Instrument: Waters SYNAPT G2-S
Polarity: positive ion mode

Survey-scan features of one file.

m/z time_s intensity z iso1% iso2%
477.104 233 4.8e2 - - -
538.232 233 4.2e2 - - -
309.168 233 4.1e2 - - -
266.140 234 2.0e3 - - -
263.127 234 1.0e3 - - -
416.263 234 7.1e2 - - -
398.254 234 6.1e2 - - -
306.132 234 5.2e2 - - -
245.118 234 4.6e2 - - -
191.107 234 4.0e2 - - -
344.242 235 7.7e2 - - -
217.123 235 5.9e2 - - -
357.004 235 3.9e2 - - -
372.969 235 3.9e2 - - -
177.165 235 3.6e2 - - -
395.166 235 3.5e2 - - -
516.249 237 1.1e3 1 35 -
395.161 237 7.7e2 - - -
330.228 237 5.1e2 - - -
125.987 237 4.6e2 - - -
177.948 237 3.8e2 - - -
517.250 237 3.8e2 - - -
336.026 238 5.2e2 - - -
385.182 238 4.8e2 - - -
273.112 238 4.3e2 - - -
357.088 239 8.0e2 1 16 -
485.120 239 5.1e2 - - -
137.060 239 4.8e2 - - -
277.141 239 4.2e2 - - -
267.123 239 3.7e2 - - -
288.070 240 8.8e2 - - -
249.148 240 4.5e2 - - -
164.107 241 2.4e3 1 12 -
272.060 241 1.4e3 1 10 -
328.121 241 7.0e2 - - -
295.152 241 6.2e2 - - -
248.090 242 9.3e2 - - -
166.087 242 8.9e2 - - -
226.108 242 5.1e2 - - -
325.144 242 3.6e2 - - -
264.121 244 4.4e3 - - -
325.176 244 3.4e3 1 20 -
135.118 244 3.3e3 - - -
392.228 244 2.9e3 - - -
265.143 244 1.8e3 1 20 -
347.157 244 1.5e3 - - -
219.137 244 1.2e3 - - -
177.127 244 1.2e3 1 14 -
149.133 244 9.6e2 - - -
459.154 244 9.0e2 - - -
224.128 244 8.1e2 - - -
107.085 244 7.2e2 - - -
295.187 244 6.7e2 - - -
375.201 244 6.0e2 - - -
223.169 244 5.5e2 - - -
133.102 244 5.3e2 - - -
309.168 244 5.3e2 - - -
247.132 244 5.1e2 - - -
159.118 244 4.3e2 - - -
174.092 244 4.2e2 - - -
118.066 244 3.9e2 - - -
263.125 244 3.7e2 - - -
444.223 245 1.4e3 1 27 -
165.092 245 1.3e3 - - -
349.126 245 1.2e3 - - -
165.055 245 1.1e3 - - -
207.066 245 1.0e3 - - -
249.112 245 9.8e2 - - -
223.095 245 9.3e2 - - -
239.060 245 8.6e2 - - -
149.098 245 8.4e2 - - -
267.121 245 7.3e2 - - -
151.076 245 7.2e2 - - -
137.097 245 7.1e2 - - -
258.170 245 6.8e2 - - -
121.102 245 5.4e2 - - -
223.133 245 4.5e2 - - -
463.087 246 1.1e3 1 32 -
223.093 246 1.1e3 - - -
299.092 246 6.6e2 - - -
287.054 246 5.0e2 - - -
163.113 246 4.6e2 - - -
131.090 246 4.4e2 - - -
191.106 246 3.5e2 - - -
196.145 247 2.1e3 1 18 -
347.115 247 1.2e3 - - -
292.152 247 4.4e2 - - -
206.118 247 4.2e2 - - -
351.017 247 3.9e2 - - -
270.170 248 1.0e3 - - -
252.160 248 8.6e2 - - -
459.093 248 8.6e2 - - -
261.113 248 7.1e2 - - -
283.059 248 5.2e2 - - -
485.119 248 5.2e2 - - -
147.081 248 3.7e2 - - -
231.077 250 2.7e3 - - -
229.123 250 1.9e3 - - -
325.151 250 1.6e3 1 15 -
308.147 250 1.4e3 - - -
177.164 250 9.3e2 - - -
411.198 250 6.6e2 - - -
271.060 250 6.6e2 1 19 -
102.014 250 3.7e2 - - -
409.184 250 3.7e2 - - -
240.160 251 1.6e3 - - -
341.244 251 1.3e3 - - -
233.079 251 1.1e3 - - -
280.153 251 9.7e2 - - -
194.117 251 7.1e2 - - -
411.163 251 6.3e2 - - -
185.071 251 5.2e2 - - -
210.111 251 4.9e2 - - -
149.060 251 4.7e2 - - -
193.159 251 3.8e2 - - -
175.111 251 3.6e2 - - -
268.155 252 8.8e2 - - -
171.149 252 5.2e2 - - -
151.112 253 7.4e2 - - -
793.439 253 4.4e2 2 69 -
250.143 253 4.2e2 - - -
175.149 254 5.5e2 - - -
372.238 255 2.8e3 1 15 -
251.162 255 2.2e3 - - -
136.922 255 4.8e2 - - -
223.095 256 6.2e2 - - -
152.107 256 3.9e2 - - -
173.133 257 1.0e3 - - -
133.101 257 6.9e2 - - -
240.100 257 4.3e2 - - -
407.168 258 2.7e3 1 29 -
191.144 258 2.5e3 - - -
309.160 258 9.6e2 1 16 -
485.192 258 7.8e2 - - -
385.183 258 4.4e2 - - -
334.205 258 3.9e2 - - -
237.161 260 1.1e3 1 17 -
367.175 260 9.1e2 - - -
209.154 260 9.0e2 - - -
255.171 260 7.2e2 - - -
423.136 260 5.7e2 - - -
135.081 260 4.8e2 - - -
109.065 260 4.4e2 - - -
270.171 260 4.3e2 - - -
417.159 260 4.2e2 - - -
293.135 260 3.9e2 - - -
237.147 261 2.1e3 1 19 -
308.147 261 1.1e3 - - -
207.100 261 1.0e3 - - -
167.107 261 6.2e2 - - -
415.194 261 5.1e2 - - -
130.051 261 4.3e2 - - -
268.155 262 6.8e2 1 22 -
377.000 263 4.9e2 - - -
301.074 263 3.5e2 - - -
170.060 264 1.2e3 - - -
379.136 264 9.6e2 - - -
299.129 264 7.1e2 - - -
286.109 264 6.6e2 - - -
281.117 264 5.9e2 - - -
226.075 264 4.5e2 - - -
259.096 266 7.0e2 - - -
475.086 266 5.2e2 - - -
275.092 266 4.2e2 - - -
497.068 267 7.9e2 - - -
299.092 269 1.0e3 - - -
165.091 269 6.9e2 - - -
412.142 270 3.8e3 - - -
277.047 270 3.5e3 - - -
239.060 270 2.1e3 - - -
223.094 270 1.4e3 - - -
364.139 270 1.4e3 1 17 -
265.142 270 1.2e3 - - -
325.212 270 1.2e3 1 19 -
439.165 270 9.2e2 - - -
267.120 270 4.9e2 - - -
413.266 270 4.5e2 - - -
188.107 270 3.9e2 - - -
199.075 270 3.9e2 - - -
411.042 270 3.7e2 - - -
390.122 271 2.4e3 1 28 -
197.063 271 1.6e3 - - -
395.077 271 1.4e3 - - -
372.238 271 1.0e3 1 28 -
458.201 271 7.2e2 1 36 -
121.066 271 6.0e2 - - -
433.127 271 5.6e2 - - -
139.039 271 5.0e2 - - -
396.112 271 5.0e2 - - -
236.110 271 3.9e2 - - -
247.132 271 3.6e2 - - -
257.081 272 3.2e3 1 26 -
214.918 272 3.8e2 - - -
163.112 272 3.6e2 - - -
113.964 273 6.7e2 - - -
195.102 273 3.8e2 - - -
353.066 275 7.7e2 - - -
251.162 276 4.5e2 - - -
226.144 277 1.6e3 - - -
406.186 277 1.1e3 - - -
266.137 277 9.9e2 - - -
232.181 277 7.4e2 - - -
151.113 277 3.7e2 - - -
276.169 277 3.6e2 - - -
150.092 279 9.5e2 - - -
238.143 279 5.8e2 1 18 -
285.076 281 1.0e3 1 18 -
253.178 282 4.9e2 - - -
269.081 283 4.9e3 1 17 -
200.128 283 3.7e3 1 13 -
144.993 283 1.1e3 - - -
467.095 283 7.5e2 - - -
193.159 283 6.7e2 - - -
298.109 283 5.5e2 - - -
175.148 283 5.1e2 - - -
192.048 284 1.8e3 1 19 -
399.163 284 1.4e3 - - -
201.149 284 1.2e3 - - -
359.169 284 6.6e2 - - -
298.105 284 5.9e2 - - -
147.117 284 5.7e2 - - -
222.111 284 5.6e2 - - -
165.127 284 5.3e2 - - -
415.129 284 5.3e2 - - -
409.184 284 5.0e2 - - -
297.142 284 3.7e2 - - -
275.092 287 6.7e2 - - -
451.122 287 4.7e2 - - -
239.059 288 1.1e3 - - -
223.094 288 6.9e2 - - -
137.988 288 3.6e2 - - -
327.123 289 1.1e3 - - -
253.154 289 1.1e3 - - -
249.147 289 5.1e2 - - -
285.111 289 4.9e2 - - -
397.126 289 4.3e2 - - -
125.096 290 9.6e2 - - -
238.075 290 6.6e2 - - -
233.080 291 3.5e2 - - -
149.059 292 9.7e2 - - -
267.156 292 5.4e2 1 22 -
286.203 292 3.8e2 - - -
286.201 293 5.6e2 - - -
226.053 294 1.3e3 - - -
233.117 296 4.0e2 - - -
141.959 296 3.9e2 - - -
475.123 297 6.4e2 - - -
473.231 297 5.4e2 - - -
299.093 297 5.1e2 - - -
417.156 299 8.0e2 1 22 -
232.094 299 4.6e2 - - -
164.107 300 1.0e3 - - -
232.097 300 5.9e2 - - -
180.102 300 4.8e2 - - -
138.092 300 4.3e2 - - -
182.117 300 3.8e2 - - -
150.092 301 8.9e2 - - -
130.065 301 4.4e2 - - -
463.185 301 3.6e2 - - -
411.163 302 9.1e2 - - -
440.248 302 6.3e2 - - -
116.976 302 4.9e2 - - -
153.055 302 4.6e2 - - -
445.207 302 4.2e2 - - -
200.128 303 6.6e3 1 10 -
251.162 303 1.7e3 1 14 -
125.097 303 1.0e3 - - -
222.110 303 7.7e2 - - -
238.076 303 5.8e2 - - -
209.117 303 5.7e2 - - -
298.108 303 4.5e2 - - -
237.150 306 6.2e2 - - -
219.137 306 5.3e2 - - -
267.157 306 5.0e2 - - -
269.081 307 2.3e3 - - -
396.238 307 1.5e3 1 25 -
225.110 308 6.4e3 - - -
241.075 308 3.2e3 1 9 -
443.195 308 2.0e3 1 26 -
458.158 308 7.1e2 - - -
153.022 308 5.5e2 - - -
287.118 308 4.9e2 - - -
465.178 308 3.9e2 - - -
247.092 309 1.1e3 - - -
316.072 309 7.1e2 - - -
413.266 309 6.2e2 - - -
459.168 309 5.5e2 - - -
223.064 309 5.1e2 - - -
212.050 309 4.6e2 - - -
139.007 309 3.6e2 - - -
301.107 311 1.7e3 - - -
165.128 311 8.4e2 - - -
139.112 311 3.8e2 - - -
263.058 311 3.8e2 - - -
317.079 311 3.7e2 - - -
240.160 312 3.6e3 - - -
280.152 312 1.5e3 - - -
226.113 312 6.3e2 - - -
147.117 312 6.2e2 - - -
121.101 312 3.8e2 - - -
271.097 313 3.0e3 - - -
447.129 313 1.8e3 - - -
374.253 313 8.6e2 - - -
527.171 314 3.8e2 - - -
301.074 314 3.7e2 - - -
285.076 316 4.1e3 - - -
121.102 321 9.1e2 - - -
225.110 322 5.4e3 1 16 -
241.075 322 2.4e3 - - -
339.053 322 1.9e3 - - -
301.107 322 1.3e3 - - -
563.126 322 1.2e3 - - -
247.133 322 1.2e3 - - -
213.022 323 9.1e2 - - -
123.044 325 5.1e3 - - -
200.128 325 2.8e3 - - -
221.152 325 1.1e3 - - -
362.008 325 8.9e2 - - -
223.131 325 7.6e2 - - -
265.142 325 6.8e2 - - -
237.148 325 5.9e2 - - -
123.117 326 7.6e2 - - -
457.111 327 4.7e3 - - -
121.066 327 1.7e3 - - -
219.138 327 1.1e3 - - -
137.060 327 1.1e3 - - -
181.123 327 1.0e3 - - -
345.154 327 6.8e2 - - -
225.148 327 5.2e2 - - -
171.150 328 4.9e2 - - -
125.987 329 4.6e2 - - -
421.037 330 1.7e3 - - -
367.022 330 1.1e3 - - -
727.362 330 1.1e3 - - -
382.996 330 4.8e2 - - -
376.977 330 4.7e2 - - -
243.102 331 6.7e3 1 18 -
361.005 331 3.8e3 - - -
372.168 331 1.6e3 - - -
266.138 331 1.5e3 - - -
105.070 331 4.9e2 - - -
1007.763 332 2.3e3 - - -
133.065 332 1.9e3 - - -
107.049 332 1.8e3 - - -
265.084 333 1.6e3 - - -
209.117 333 8.5e2 - - -
235.132 334 1.7e3 - - -
265.141 335 2.3e3 - - -
113.964 336 6.3e2 - - -
177.164 337 3.3e3 - - -
411.199 338 1.5e3 - - -
271.060 339 6.9e3 - - -
411.163 341 6.9e3 - - -
209.118 341 4.0e3 - - -
239.164 341 1.7e3 - - -
251.163 342 1.5e3 - - -
301.071 343 3.2e3 - - -
272.063 343 1.2e3 - - -
293.042 343 5.9e2 - - -
266.136 344 3.5e3 - - -
263.164 344 1.3e3 - - -
133.101 344 7.9e2 - - -
279.157 345 5.2e3 - - -
351.017 345 3.4e3 - - -
366.134 345 9.8e2 - - -
221.154 346 1.7e3 - - -
109.101 346 1.4e3 - - -
239.164 347 4.5e3 - - -
1172.514 352 6.9e3 - - -
1177.705 352 5.7e3 - - -
1108.489 352 5.5e3 - - -
1109.134 352 5.1e3 - - -
1046.352 352 4.9e3 - - -
1171.450 352 4.8e3 - - -
983.850 352 4.4e3 3 206 -
891.633 353 7.0e3 - - -
1099.312 353 6.8e3 - - -
1108.252 353 6.5e3 1 102 -
984.014 353 6.2e3 - - -
891.346 353 5.8e3 - - -
1168.011 353 5.5e3 - - -
1108.548 353 5.3e3 - - -
1175.575 353 5.1e3 - - -
891.250 354 7.1e3 - - -
1109.077 354 6.7e3 - - -
984.068 354 6.3e3 - - -
1167.139 354 5.9e3 - - -
1108.079 354 5.0e3 - - -
1102.374 355 7.3e3 - - -
1176.391 355 7.0e3 1 73 82
1106.957 355 6.8e3 - - -
1178.707 355 5.2e3 - - -
1176.705 357 7.4e3 - - -
1107.545 357 6.8e3 - - -
986.279 357 6.2e3 - - -
1166.078 368 6.6e3 - - -
982.537 368 6.4e3 - - -
1168.884 368 6.0e3 - - -
995.331 369 7.3e3 - - -
1181.894 373 2.6e3 - - -
